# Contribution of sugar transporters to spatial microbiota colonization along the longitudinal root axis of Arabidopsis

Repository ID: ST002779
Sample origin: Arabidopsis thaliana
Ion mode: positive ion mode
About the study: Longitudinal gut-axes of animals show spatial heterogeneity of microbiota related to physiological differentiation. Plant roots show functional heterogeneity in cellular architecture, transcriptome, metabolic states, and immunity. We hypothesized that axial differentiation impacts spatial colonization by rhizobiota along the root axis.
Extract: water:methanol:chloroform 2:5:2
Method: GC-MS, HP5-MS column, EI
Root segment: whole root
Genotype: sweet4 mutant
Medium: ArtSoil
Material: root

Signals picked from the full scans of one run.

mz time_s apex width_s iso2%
175.1 669 5.1e3 2 -
146.1 669 3.2e3 1 -
289.2 669 2.3e3 1 -
268.0 669 2.4e3 2 -
267.0 669 3.7e3 2 -
349.1 670 2.7e3 2 -
369.2 670 2.8e3 2 12
205.0 670 3.5e3 2 -
204.1 670 2.1e3 2 -
217.1 670 6.0e3 2 -
221.0 670 3.2e3 3 -
250.1 674 3.4e3 2 24
128.1 674 1.7e4 2 -
348.2 674 4.9e3 1 -
293.1 674 4.7e3 2 -
160.1 675 4.0e3 2 -
191.0 675 2.8e3 3 -
117.0 675 2.1e4 2 17
306.1 675 1.8e4 2 12
216.1 675 1.4e4 2 -
334.1 675 1.0e4 2 18
163.1 675 8.9e3 2 -
142.0 675 7.8e3 2 -
70.0 675 7.4e3 3 -
172.1 675 6.3e3 2 -
132.0 675 6.1e3 2 -
349.1 675 6.0e3 2 19
245.0 675 5.7e3 2 -
115.0 675 5.6e3 3 -
244.0 675 5.1e3 2 -
221.1 675 4.9e3 2 -
205.1 675 4.0e3 2 -
150.0 675 2.6e3 4 -
206.0 675 2.3e3 2 -
262.1 675 2.3e3 2 -
246.0 675 2.2e3 2 -
133.0 675 2.0e4 3 -
292.1 675 9.9e3 2 -
98.0 675 3.3e3 3 -
99.1 675 3.6e3 4 -
140.0 676 1.0e4 2 -
72.1 676 1.0e4 3 -
121.5 676 1.5e4 2 -
214.0 676 6.1e3 2 -
112.0 676 4.8e3 2 -
273.1 676 4.1e3 2 15
93.5 676 3.3e3 2 -
135.0 676 2.8e3 4 -
154.0 676 6.5e3 2 -
228.1 676 5.2e3 2 -
67.0 676 3.6e3 2 -
141.0 676 3.4e3 3 -
113.0 676 3.4e3 3 -
97.0 676 2.6e3 4 -
107.4 676 3.4e3 1 -
185.0 676 2.2e3 3 -
61.0 677 6.0e3 4 -
237.1 677 4.1e3 2 -
283.1 677 2.9e3 2 -
93.9 677 2.7e3 1 -
171.0 677 2.7e3 4 -
170.0 677 2.7e3 3 -
96.1 677 5.6e3 2 -
186.0 677 1.2e4 2 -
276.1 677 1.2e4 2 11
248.1 677 3.4e3 2 -
201.1 677 3.2e3 2 -
82.0 677 2.2e3 3 -
240.0 677 2.1e3 2 -
173.0 677 3.8e3 2 -
232.1 679 9.0e3 2 13
204.0 679 3.3e3 2 -
133.0 680 2.0e4 2 -
117.0 680 1.0e4 2 -
114.0 680 7.1e3 2 -
140.1 680 6.8e3 2 -
116.0 680 5.6e3 2 -
115.0 680 5.4e3 2 -
102.0 680 4.9e3 2 -
112.0 680 3.1e3 2 -
119.0 680 2.9e3 2 -
187.1 680 2.6e3 2 -
188.0 680 2.1e3 2 -
130.0 680 2.0e4 2 -
131.0 680 1.9e4 2 -
146.1 680 1.2e4 2 -
144.2 680 1.1e4 2 -
214.1 680 1.0e4 2 -
101.0 680 5.9e3 2 -
132.0 680 5.9e3 2 -
129.0 680 5.4e3 2 -
68.0 680 5.3e3 2 -
128.0 680 4.5e3 2 -
98.0 680 2.9e3 2 -
215.1 680 2.8e3 2 -
200.1 680 2.8e3 2 -
160.0 680 2.5e3 2 -
221.0 680 2.3e3 2 -
99.0 680 4.7e3 2 -
219.1 680 4.2e3 2 -
288.1 680 3.0e3 2 -
85.1 680 6.5e3 3 -
71.1 681 5.9e3 3 -
299.0 682 5.3e3 2 15
144.0 683 5.5e3 2 -
145.0 683 2.2e3 2 -
115.1 683 1.2e4 2 -
139.1 683 1.2e4 2 20
129.0 683 4.0e3 2 -
185.0 683 2.4e3 2 -
228.1 683 2.1e3 2 -
245.1 683 2.0e4 2 7
229.1 683 2.0e4 2 -
231.1 683 2.0e4 2 5
159.0 683 1.9e4 2 7
157.0 683 1.8e4 2 -
83.1 683 1.7e4 2 -
213.1 683 1.5e4 2 -
111.1 683 1.3e4 2 -
143.0 683 1.1e4 2 -
216.1 683 8.9e3 2 -
109.1 683 8.3e3 2 -
132.0 683 7.4e3 2 -
215.1 683 5.8e3 2 -
96.1 683 4.2e3 2 -
87.0 683 4.0e3 2 -
113.0 683 4.0e3 2 -
95.1 683 3.9e3 2 -
201.1 683 3.7e3 2 -
116.0 683 3.6e3 3 -
217.1 684 6.1e3 2 -
171.0 684 9.2e3 2 -
199.0 684 3.8e3 2 -
172.0 684 2.8e3 2 -
100.0 684 4.8e3 2 -
329.1 684 2.6e3 2 -
257.1 684 3.0e3 4 -
66.0 686 9.4e3 208 -
107.0 687 5.9e3 60 -
179.0 687 2.7e3 2 -
175.1 687 5.7e3 2 -
128.0 687 4.3e3 2 -
233.1 687 2.4e3 2 -
95.0 687 2.3e3 3 -
124.0 687 2.2e3 1 -
247.1 688 6.4e3 2 14
191.1 688 5.8e3 2 16
129.0 688 3.8e3 4 -
135.0 688 3.3e3 3 -
151.0 688 3.2e3 2 -
81.0 688 2.9e3 3 -
235.1 688 2.8e3 2 -
124.1 688 2.2e3 2 -
207.1 688 9.8e3 2 -
91.0 688 5.0e3 3 -
221.1 688 4.1e3 2 -
205.1 688 4.1e3 2 -
143.0 688 2.5e3 3 -
177.0 688 2.3e3 2 -
120.1 688 1.2e4 2 -
146.1 689 7.5e3 2 -
243.1 689 2.7e3 2 -
271.0 689 2.5e3 2 -
342.1 691 1.2e4 2 22
327.1 691 2.5e3 1 21
211.0 691 2.3e3 2 -
142.0 691 2.6e3 2 -
84.0 691 3.7e3 4 -
447.1 692 2.8e3 2 -
292.1 692 8.6e3 2 18
217.1 692 4.5e3 2 -
220.0 692 4.3e3 2 -
205.0 692 4.7e3 2 -
83.1 693 4.6e3 2 -
231.1 693 2.9e3 2 -
191.1 694 4.7e3 2 15
242.1 694 2.4e3 2 -
232.0 694 4.5e3 2 20
100.0 696 4.4e3 2 -
243.2 696 4.3e3 2 -
207.0 697 5.8e3 2 21
341.0 697 4.2e3 2 -
355.0 697 3.5e3 2 -
295.1 698 5.9e3 2 17
281.0 698 2.6e3 2 -
267.0 698 2.1e3 3 -
219.1 698 6.9e3 2 -
66.9 698 2.1e3 11 -
83.1 700 3.8e3 2 -
159.0 700 2.6e3 2 -
215.1 700 2.3e3 2 -
220.1 701 4.3e3 2 -
205.1 701 4.7e3 2 -
362.1 701 3.1e3 1 -
292.1 702 9.6e3 2 14
102.0 702 2.4e3 3 -
204.0 702 3.5e3 2 -
383.2 704 5.0e3 2 15
169.1 704 3.7e3 2 -
201.0 704 2.2e3 2 -
349.1 705 2.2e3 2 -
129.0 705 6.1e3 2 -
247.1 705 4.5e3 2 14
257.1 705 2.9e3 2 -
100.0 705 4.2e3 2 -
198.0 705 3.4e3 2 -
155.0 705 2.7e3 2 -
185.0 706 2.5e3 5 -
243.0 707 2.4e3 2 -
184.0 707 7.8e3 27 -
224.0 707 4.4e3 2 11
110.0 707 6.3e3 2 -
70.1 707 5.5e3 3 -
116.0 708 3.4e3 3 -
299.0 708 4.9e3 2 18
133.1 708 1.9e4 2 -
84.1 708 9.7e3 2 -
250.1 708 8.6e3 2 8
91.0 708 7.6e3 2 -
132.0 708 7.2e3 2 -
146.1 708 6.7e3 2 -
118.0 708 4.1e3 2 -
114.0 708 2.3e3 2 -
105.1 708 6.2e3 2 -
102.0 708 4.5e3 2 -
104.0 708 3.8e3 2 -
153.0 709 2.9e3 2 -
106.0 709 2.3e3 30 -
83.0 709 2.4e3 2 -
272.0 709 2.4e3 2 -
191.1 712 2.3e3 3 -
99.0 713 2.2e3 2 -
85.1 713 5.2e3 2 -
132.0 716 6.1e3 2 -
128.0 716 6.1e3 2 -
143.0 716 5.6e3 2 -
141.0 716 4.4e3 2 -
186.0 716 3.7e3 2 -
158.1 716 2.5e3 2 -
130.0 716 1.9e4 3 -
74.1 716 1.1e4 3 -
100.0 716 6.8e3 2 -
118.0 716 6.3e3 2 -
244.1 716 5.6e3 2 -
261.1 716 4.7e3 2 -
144.0 716 3.7e3 2 -
114.0 716 3.2e3 2 -
215.0 716 3.0e3 2 -
142.0 716 2.8e3 2 -
145.0 716 2.6e3 2 -
119.0 716 2.4e3 3 -
202.0 716 2.4e3 2 -
276.1 716 2.2e3 2 -
190.0 716 2.2e3 2 -
205.1 716 2.0e4 2 18
206.0 716 3.4e3 2 -
233.0 716 3.4e3 2 -
89.0 716 2.5e3 3 -
243.0 716 2.5e3 7 -
234.1 716 1.2e4 2 11
231.1 716 5.0e3 2 -
157.0 716 3.1e3 3 -
221.0 716 2.7e3 2 -
393.1 716 2.2e3 2 -
71.0 716 6.5e3 3 -
191.1 716 5.5e3 3 -
218.1 717 5.7e3 3 -
217.1 717 1.2e4 2 -
219.0 717 2.2e3 2 -
299.0 717 2.6e3 3 -
373.1 717 2.2e3 2 27
155.0 718 2.6e3 3 -
253.0 719 2.3e3 4 -
212.9 719 2.2e3 3 -
283.0 719 7.2e3 3 -
227.0 719 3.9e3 4 -
129.0 720 4.7e3 7 -
211.0 720 1.9e4 4 -
225.0 720 2.5e3 4 -
157.1 721 3.0e3 3 -
156.0 722 4.9e3 3 -
327.1 722 4.7e3 2 -
254.0 722 2.4e3 1 -
328.1 722 2.2e3 1 -
244.1 724 3.4e3 4 -
295.1 724 3.8e3 2 -
310.1 724 4.6e3 2 12
217.1 725 9.8e3 2 21
292.1 726 2.4e3 2 19
170.0 727 2.1e3 2 -
188.0 728 3.7e3 2 -
216.1 728 3.7e3 2 -
142.1 728 1.8e4 2 -
70.1 728 6.7e3 2 -
102.0 728 4.5e3 2 -
143.0 728 3.9e3 2 -
159.0 728 3.7e3 2 -
144.0 728 2.8e3 1 -
243.1 728 2.6e3 2 -
186.0 728 2.2e3 5 -
101.0 730 5.0e3 3 -
133.0 731 1.5e4 2 -
140.0 731 8.2e3 1 -
72.1 731 7.0e3 3 -
245.2 731 6.4e3 2 -
132.0 731 5.9e3 2 -
114.1 731 5.6e3 2 -
259.0 731 4.1e3 2 -
205.1 731 4.1e3 2 -
203.1 731 3.9e3 2 -
83.0 731 2.2e3 3 -
100.0 731 1.6e4 2 -
363.2 731 1.6e4 2 15
204.1 731 1.5e4 2 -
258.1 731 1.3e4 2 -
320.1 731 6.8e3 2 -
274.1 731 6.5e3 2 21
174.0 731 5.5e3 2 -
115.0 731 5.3e3 2 -
202.1 731 4.2e3 2 -
85.1 731 4.0e3 2 -
214.1 731 3.5e3 2 -
150.0 731 3.0e3 3 -
244.0 731 2.8e3 2 -
172.0 731 2.7e3 2 -
321.1 731 2.7e3 1 -
216.0 731 2.6e3 2 -
112.0 731 2.4e3 2 -
99.0 731 2.2e3 2 -
221.1 731 6.0e3 2 -
113.0 731 4.4e3 2 -
155.1 731 2.5e3 2 -
154.0 731 2.3e3 2 -
217.1 731 1.1e4 2 -
98.0 733 2.7e3 2 -
267.1 734 9.0e3 1 12
223.0 734 5.8e3 2 -
193.0 734 4.4e3 2 12
188.1 734 3.9e3 2 -
282.0 734 2.6e3 2 15
262.1 734 1.1e4 2 12
100.1 736 8.2e3 2 -
108.0 736 5.2e3 2 -
266.1 736 4.5e3 2 -
136.1 736 4.0e3 2 -
81.1 736 3.7e3 2 -
91.0 736 3.4e3 2 -
109.0 736 2.2e3 3 -
61.0 737 1.8e4 2 -
110.1 737 1.1e4 2 -
82.1 737 5.4e3 2 -
97.1 737 4.8e3 2 -
80.0 737 4.3e3 3 -
67.0 737 4.0e3 3 -
122.1 737 3.4e3 2 -
93.0 737 3.2e3 2 -
62.0 737 3.1e3 2 -
138.1 737 1.1e4 2 -
185.1 737 9.6e3 2 -
83.1 737 7.7e3 2 -
94.0 737 4.1e3 2 -
170.0 737 3.6e3 2 -
95.1 737 3.5e3 2 -
231.1 738 4.2e3 2 -
188.1 740 9.7e3 2 -
216.1 740 4.4e3 2 -
217.1 740 6.3e3 2 -
189.0 740 2.8e3 2 -
333.1 741 3.1e3 2 18
204.1 741 7.6e3 2 -
174.1 741 1.7e4 2 -
175.0 741 4.4e3 2 -
197.1 741 3.3e3 2 -
191.0 741 3.1e3 4 -
89.0 741 2.6e3 4 -
286.1 741 2.4e3 2 -
86.0 741 2.9e3 3 -
285.0 742 2.9e3 2 -
397.2 742 8.1e3 2 14
377.1 742 6.3e3 2 7
129.0 743 5.0e3 5 -
145.0 743 2.4e3 2 -
117.0 743 1.1e4 2 -
257.2 743 1.0e4 2 19
132.0 743 5.1e3 3 -
211.0 744 5.1e3 3 -
283.0 745 3.2e3 3 -
214.2 747 2.7e3 2 -
189.1 748 2.4e3 2 -
207.0 748 3.8e3 4 -
326.1 748 8.7e3 2 -
341.0 748 2.5e3 2 -
327.0 748 4.2e3 3 -
414.1 748 2.3e3 1 -
271.0 749 2.7e3 2 -
232.0 749 2.4e3 2 -
281.0 750 1.2e4 2 -
282.0 750 4.0e3 2 -
222.0 750 4.0e3 3 -
266.9 750 3.4e3 2 -
